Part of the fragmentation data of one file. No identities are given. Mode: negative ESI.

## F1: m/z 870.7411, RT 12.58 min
93.9100	18
96.9693	31
176.9355	38
194.9472	32
256.8784	22
393.3437	22
424.7965	30
442.8052	100
460.8193	99
478.8330	28
576.8062	82
684.4295	22

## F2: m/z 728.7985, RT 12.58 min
82.0089	13
96.9698	27
176.9363	32
194.9466	62
217.0696	15
318.8772	25
336.8864	100
384.3897	16
475.0354	16
718.0180	18

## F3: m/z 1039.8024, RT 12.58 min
176.9362	7
281.2486	100
283.2653	16
309.2755	5
539.6630	5
592.7797	5
648.1449	5
786.0620	7

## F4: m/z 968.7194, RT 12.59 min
96.9697	37
114.9284	15
162.0823	16
194.9465	75
460.8165	21
478.8269	37
576.8060	100
774.5215	19
917.7874	23

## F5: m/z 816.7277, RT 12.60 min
78.9588	27
96.9696	100
194.9456	27
199.9850	24
230.1199	23
297.1224	27
350.4062	20
381.8309	23
391.7518	25
497.4718	23
566.7396	31
652.5677	26

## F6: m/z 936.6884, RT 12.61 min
78.9590	65
96.9694	100
156.0143	67
250.1086	72
875.1756	85
890.5018	72

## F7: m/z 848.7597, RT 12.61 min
92.1274	12
96.9694	24
110.0223	13
194.9466	63
222.1724	16
238.7876	15
239.0280	15
247.2870	15
383.7902	17
410.4369	15
420.8241	18
438.8357	18
456.8440	100
742.0339	15

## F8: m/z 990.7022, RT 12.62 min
87.8813	31
91.9951	30
96.9697	45
124.0511	29
142.9060	26
176.9371	27
194.9470	65
544.7565	48
598.7889	100
748.1314	33
798.1864	39

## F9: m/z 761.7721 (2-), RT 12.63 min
130.5008	11
166.4499	12
176.9361	100
183.2066	13
194.9473	91
205.8745	11
322.7087	12
359.9500	12
686.6912	14
704.7083	14
722.7145	19
740.7345	27
813.7201	12
838.7067	85
912.9922	16

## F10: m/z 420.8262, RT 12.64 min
72.9579	17
80.9650	100
197.1821	20
283.2073	25
304.8816	23
328.2041	19

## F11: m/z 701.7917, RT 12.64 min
96.9697	100
176.9359	79
194.9467	98
216.9296	23
585.3471	21
612.0963	18
623.3237	18

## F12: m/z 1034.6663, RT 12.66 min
76.0310	65
92.8611	67
231.1517	75
309.9579	76
466.5148	77
691.5005	74
722.7159	100
938.7492	90

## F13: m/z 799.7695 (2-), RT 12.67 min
139.5779	7
152.0063	9
154.1112	9
160.0067	8
161.3593	8
176.9358	19
194.9466	100
216.9288	13
272.8442	10
327.8170	13
356.4374	14
696.7770	16
718.7492	51
816.7233	26
824.4822	13
975.4677	15
979.5876	17
1515.2574	17

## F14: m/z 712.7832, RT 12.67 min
96.9695	100
176.9358	54
194.9470	93
401.4443	15
402.8200	17
695.9938	17

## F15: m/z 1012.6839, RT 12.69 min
72.0844	40
78.8790	42
78.9587	43
96.9695	100
540.5970	59
551.0063	52
584.7400	77
622.5144	55
763.6461	52
937.7609	64

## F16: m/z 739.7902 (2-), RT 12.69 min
102.1122	9
124.8508	9
176.9355	49
194.9471	100
216.9294	14
250.6923	9
442.9399	10
537.0541	11
545.2698	11
580.7729	16
598.7872	51
646.1824	10
646.9556	11
672.2749	12
696.7638	66
1170.6093	11
1361.7158	13

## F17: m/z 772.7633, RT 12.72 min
74.9871	9
96.9696	52
176.9362	22
193.1319	8
194.9465	61
250.7349	9
424.7966	52
442.8080	100
460.8163	66
478.8290	79
540.7843	13
558.7968	20
576.8048	14

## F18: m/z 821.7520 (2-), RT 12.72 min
116.8946	11
131.1014	12
137.9877	15
139.9403	13
176.9363	38
194.9468	100
248.5189	15
323.7527	22
331.2752	21
726.6935	27
860.6930	32
898.4697	24
958.6652	33

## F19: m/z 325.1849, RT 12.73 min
50.9831	1
57.9013	1
102.0937	1
183.0126	3
224.8841	1
259.9966	1
263.0875	1
325.1847	100

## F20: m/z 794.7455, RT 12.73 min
80.0829	18
89.0795	21
96.9696	100
100.9393	20
176.9364	31
179.8802	22
198.9179	28
216.9289	21
442.8085	23
464.7896	33
482.8003	32
526.7466	79
544.7600	67
562.7700	35
580.7737	47
598.7916	26

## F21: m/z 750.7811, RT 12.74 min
96.9696	45
169.1750	6
176.9360	25
194.9468	41
197.9777	5
198.9171	7
216.9284	30
275.9578	5
318.8781	23
336.8874	9
355.8566	6
402.8146	17
410.1596	5
420.8261	59
434.8457	5
438.8365	45
456.8468	100
539.2355	6

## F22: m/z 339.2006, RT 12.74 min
67.4467	3
80.5634	3
94.4781	2
96.9700	3
105.6128	2
111.2640	2
118.8706	3
187.2477	3
189.2556	2
212.5798	2
339.2003	100

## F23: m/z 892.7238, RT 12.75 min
96.9697	77
176.9367	27
191.0163	19
285.8203	20
526.7397	44
544.7542	81
590.6820	23
598.7862	100
636.1074	25
739.0847	27

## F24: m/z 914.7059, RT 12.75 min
96.9696	100
367.7251	27
566.7367	45
584.7507	40
602.7607	34
672.0977	36

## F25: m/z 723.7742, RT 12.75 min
78.9588	16
96.9699	100
135.1488	13
176.9360	26
194.9471	49
320.2487	13
491.5360	15
544.7266	14
585.5932	13

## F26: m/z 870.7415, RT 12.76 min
78.9589	19
96.9695	99
176.9367	29
194.9459	31
342.0446	23
346.8877	19
385.3352	19
389.8301	19
442.8072	95
460.8191	100
478.8283	99
576.8059	87
629.5095	23

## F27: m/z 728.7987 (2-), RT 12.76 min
133.7787	11
139.5859	13
151.0536	12
176.8008	12
176.9366	24
194.9466	66
198.3765	12
198.5206	14
245.9852	13
336.8881	100
434.8643	73
456.8452	16
478.8260	14
576.8096	25
818.8624	16
865.5788	13
1129.1776	16
1214.3993	14

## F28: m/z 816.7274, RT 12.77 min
80.9182	42
90.9421	52
96.9696	100
115.0128	44
167.9616	38
271.2289	46
329.0839	44
494.5892	47
614.1723	51

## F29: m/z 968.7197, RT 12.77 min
96.9696	90
145.0241	21
176.9368	33
194.9470	40
216.9288	22
233.0787	23
460.8187	50
542.0193	27
576.8063	100
753.4941	22

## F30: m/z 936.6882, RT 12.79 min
96.9694	100
103.0130	71
170.8536	76
369.6501	80
371.0152	83
472.3861	89
625.4904	95
647.5504	77
686.6995	86

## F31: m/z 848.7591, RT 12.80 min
92.0745	13
96.9696	63
176.9371	15
194.9469	67
216.9280	21
372.0703	14
420.8304	18
456.8448	100

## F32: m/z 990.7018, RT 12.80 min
70.0358	20
96.9699	43
98.0568	19
109.9014	21
176.9360	27
189.0281	18
194.8930	19
342.8462	18
526.9637	20
544.7520	38
562.7774	24
598.7923	100

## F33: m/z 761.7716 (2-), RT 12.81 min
109.1407	8
119.8380	8
126.8249	10
159.7021	10
176.9364	57
194.9467	100
199.2300	10
401.9025	9
445.0894	10
556.2940	10
603.1166	13
686.7000	22
722.7260	11
740.7310	16
838.7090	55

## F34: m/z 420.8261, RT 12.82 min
72.9633	23
80.9650	100
185.8009	26
377.0393	31

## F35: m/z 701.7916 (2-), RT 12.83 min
96.9697	79
119.7576	10
152.6820	10
176.9365	89
194.9469	100
216.9275	13
266.7122	10
301.8177	10
314.9059	12
352.5041	12
546.3906	12
584.7517	15
598.7927	12
620.7715	18
634.0129	10
718.7493	64
816.7249	39
954.1153	11

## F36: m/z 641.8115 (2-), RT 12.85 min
89.7764	7
96.9698	70
176.9357	51
194.9468	100
216.9283	29
228.6680	7
336.8854	7
482.7973	8
544.7593	39
562.7647	31
576.7983	11
580.7766	32
594.0166	8
598.7875	53
696.7614	56
828.0237	8
1158.2368	7

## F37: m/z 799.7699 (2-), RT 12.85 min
130.9293	9
148.4945	8
172.9340	10
176.9358	50
194.9467	100
225.0711	9
240.9230	10
314.9043	19
348.7650	13
381.7943	11
413.0718	17
471.3590	12
634.6548	16
682.7344	17
718.7493	75
816.7256	77
833.9727	15
1254.5057	18

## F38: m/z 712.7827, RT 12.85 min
78.9589	12
94.0884	9
96.9697	100
176.9362	44
194.9472	42
253.7502	9
340.3325	10

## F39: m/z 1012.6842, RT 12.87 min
78.9586	79
79.1119	60
96.9700	95
176.9356	73
249.7789	69
535.7089	69
566.7404	100

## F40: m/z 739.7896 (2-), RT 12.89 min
171.8825	11
173.3993	11
176.9360	45
184.1542	9
194.9469	100
216.9299	14
228.8792	10
246.7182	11
292.9230	12
321.7716	11
384.1238	12
417.9466	11
576.7995	13
598.7903	47
696.7645	52
1125.9828	14
1250.2122	14

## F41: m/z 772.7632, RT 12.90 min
78.9587	15
96.9696	63
176.9365	24
194.9471	35
216.9297	16
262.2333	12
276.2230	10
309.8305	11
424.7965	53
442.8081	99
460.8188	88
478.8279	100
558.8011	17
576.8058	39

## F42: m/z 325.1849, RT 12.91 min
183.0128	1
227.2647	1
325.1848	100

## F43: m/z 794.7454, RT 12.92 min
96.9696	100
144.8221	16
198.9184	27
216.9286	21
313.3541	18
380.9477	17
464.7920	19
526.7465	76
544.7551	97
562.7676	35
580.7794	26
598.7857	19

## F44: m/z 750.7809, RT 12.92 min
57.9389	4
87.8849	4
96.9697	28
176.9361	26
194.9468	34
216.9283	25
318.8767	26
336.8877	9
402.8159	8
420.8259	51
438.8369	43
456.8471	100
458.3748	5
512.6054	5
540.6871	7
545.2179	7
681.9116	6

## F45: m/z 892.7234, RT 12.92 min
96.9695	45
176.9352	26
200.8568	23
289.0602	21
544.7587	100
562.7658	48
580.7757	51
598.7867	47
602.0953	27
778.0160	24

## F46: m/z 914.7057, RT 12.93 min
67.0984	51
96.9698	87
198.9181	82
201.2061	58
345.2644	67
566.7405	100
584.7416	67
602.7624	94
620.7654	89
623.3662	58
646.7092	79
682.7279	75
700.7371	67

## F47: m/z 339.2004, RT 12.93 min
56.0153	2
158.8813	3
198.9180	4
200.9224	2
302.8682	5
339.2003	100

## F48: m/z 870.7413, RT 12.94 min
73.9222	22
90.0379	20
96.9698	87
176.9361	50
188.1222	22
194.9466	35
253.2531	23
442.8064	100
456.9801	24
460.8192	99
478.8294	99
576.8058	91

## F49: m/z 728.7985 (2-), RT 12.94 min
125.8802	8
132.4353	9
176.9358	18
194.9465	54
201.0542	9
245.2882	10
336.8875	100
434.8649	47
456.8485	11
478.8249	14
538.1775	10
576.8077	43
600.1430	12

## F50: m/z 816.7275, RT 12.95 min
71.0397	24
96.9697	100
176.9358	43
198.9179	31
406.3355	35

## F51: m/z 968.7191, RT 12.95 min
96.9699	26
194.9469	59
230.2715	14
345.1587	14
356.0386	16
460.8185	31
478.8289	34
538.1987	17
576.8063	100
671.4407	18
769.0745	17
856.0369	18

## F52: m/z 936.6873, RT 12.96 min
68.0707	52
96.9695	100
249.0134	55
346.0857	69
354.3292	65
406.4031	67
599.3001	67
668.6837	94
750.7764	70
908.9509	72

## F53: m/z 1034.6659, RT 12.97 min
96.9696	83
298.0524	78
473.1772	92
567.5739	84
605.6497	91
668.6849	100
686.6887	96
862.1346	91
964.9391	99

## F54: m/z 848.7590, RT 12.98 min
59.9348	11
74.9726	12
78.9944	14
82.0744	13
96.9693	55
194.9469	65
341.1953	14
438.8372	26
456.8434	100
476.0750	17
769.1478	16
791.6077	15

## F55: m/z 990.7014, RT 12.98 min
71.9856	38
77.9324	41
98.0393	43
169.1615	44
176.9381	49
194.9471	57
318.6671	43
544.7527	62
562.7625	87
598.7914	100
837.7995	48
962.7568	50

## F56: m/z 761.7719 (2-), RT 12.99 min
117.6596	11
121.2735	13
164.4072	12
167.9097	14
176.9359	56
177.2449	14
185.5055	13
194.9476	100
200.8433	13
332.9123	15
355.7410	13
360.0777	14
481.5599	14
686.6968	22
715.3527	14
740.7369	24
838.7119	58
1053.7935	15

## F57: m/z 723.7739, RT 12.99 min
96.9697	100
124.0420	17
176.9360	82
194.9469	73
216.9297	18
357.8596	16
525.9339	19
586.1806	16

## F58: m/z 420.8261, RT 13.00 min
67.0488	23
72.9536	24
77.0217	21
80.9649	100
202.9335	39

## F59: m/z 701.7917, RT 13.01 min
57.9058	9
75.1010	12
96.9697	100
176.9365	44
194.9467	61
195.2188	11
216.9290	13
344.2058	12
384.7711	15
513.2805	13
578.3140	18
671.2050	14

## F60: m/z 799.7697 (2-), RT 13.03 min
176.9367	35
181.2955	9
194.9465	100
239.0154	9
243.6240	9
267.2459	9
288.2851	11
318.9305	11
376.0308	15
398.7509	12
629.5230	13
682.7256	17
700.7382	19
718.7477	55
816.7274	71
873.5042	13
1028.3956	16
1509.5492	18

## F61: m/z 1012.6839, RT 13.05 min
73.0055	27
96.9697	100
325.1057	30
325.3593	26
443.4420	31
455.7307	33
541.9755	28
566.7373	37
875.3207	30
995.1678	42

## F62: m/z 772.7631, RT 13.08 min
78.9588	8
96.9697	37
194.9468	15
288.7827	8
352.2120	7
420.8245	13
424.7973	45
442.8066	100
460.8169	81
478.8274	80
522.7733	8
540.7889	11
558.8000	9
576.8049	9
711.5524	9
766.9347	10

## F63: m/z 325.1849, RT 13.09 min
145.0492	1
155.9640	1
183.0128	3
252.7493	1
304.7079	1
325.1846	100

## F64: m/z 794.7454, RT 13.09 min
78.9585	18
96.9696	100
194.9471	20
216.9303	22
315.6846	21
344.8058	16
360.2751	15
434.0200	16
442.8032	24
464.7903	25
490.7087	19
526.7430	78
544.7574	88
562.7733	39
580.7741	24
598.7940	28

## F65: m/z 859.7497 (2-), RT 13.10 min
125.6287	7
150.2002	9
176.9356	24
194.9471	100
216.9288	17
253.0625	10
294.0800	11
387.0143	12
404.2056	12
437.1028	14
722.7194	16
740.7345	26
838.7090	55
866.1880	15
925.0322	17
936.6922	64
1357.5546	18
1539.4518	17

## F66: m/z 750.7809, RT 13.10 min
67.0027	5
96.9695	37
133.1761	5
169.9157	5
176.9363	21
194.9467	42
216.9288	27
248.0922	5
311.3483	5
318.8766	12
335.4176	6
336.8894	12
340.8585	8
402.8169	13
420.8255	41
438.8346	51
456.8477	100
584.9417	6

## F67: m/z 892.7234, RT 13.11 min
78.9587	17
81.9843	17
93.8841	18
96.9696	39
97.9263	16
176.9375	20
194.9481	23
216.9290	20
526.7441	26
544.7559	100
562.7650	24
580.7784	25
598.7896	40

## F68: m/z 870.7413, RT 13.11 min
72.9066	15
73.0800	19
96.9697	67
115.1280	16
176.9365	26
194.9468	64
442.8091	85
460.8193	79
478.8310	85
576.8055	100

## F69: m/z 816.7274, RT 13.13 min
60.0064	19
66.9901	18
73.9791	23
82.9921	21
90.0087	20
91.1195	18
96.9698	100
98.9797	18
110.9234	21
112.9158	22
188.1367	20
315.1201	22
538.2020	25
566.7362	39
584.7462	41

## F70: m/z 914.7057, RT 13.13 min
70.0974	23
78.9588	32
91.9698	23
96.9698	31
198.9177	37
314.3796	31
329.2574	29
566.7387	56
584.7468	100
620.7780	35

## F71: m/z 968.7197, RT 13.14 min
96.9697	44
103.0051	18
176.9355	29
188.0046	18
194.9468	39
278.0874	20
478.8310	28
576.8043	100
587.6858	27
663.1840	25
734.3833	22

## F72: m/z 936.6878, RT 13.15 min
96.9696	100
124.8827	20
225.8546	22
314.1389	22
418.1320	23
455.5414	28
508.8532	25
608.8188	25
686.7042	43
932.2639	28

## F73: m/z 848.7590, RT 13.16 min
72.0988	10
77.9676	10
96.9692	14
157.8265	13
176.9357	29
194.9465	58
235.7815	12
263.0930	12
420.8261	20
438.8386	12
438.9601	12
456.8472	100
498.9595	12

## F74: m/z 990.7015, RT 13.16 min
68.9052	18
112.0060	18
155.9915	28
176.9358	37
194.9460	32
285.8550	22
380.4121	20
544.7589	26
562.7673	22
590.4155	21
598.7885	100
617.4420	20

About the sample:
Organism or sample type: Homo sapiens
Mass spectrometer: Thermo Q Exactive Orbitrap
This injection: method: negative polarity, reversed-phase C18; extract: butanol-methanol (1:1); strain: LNCaP AI; material: LNCaP AI cells; chromatography: Reversed phase; Acquity CSH C18 (100 x 2.1mm, 1.7um)
Dataset: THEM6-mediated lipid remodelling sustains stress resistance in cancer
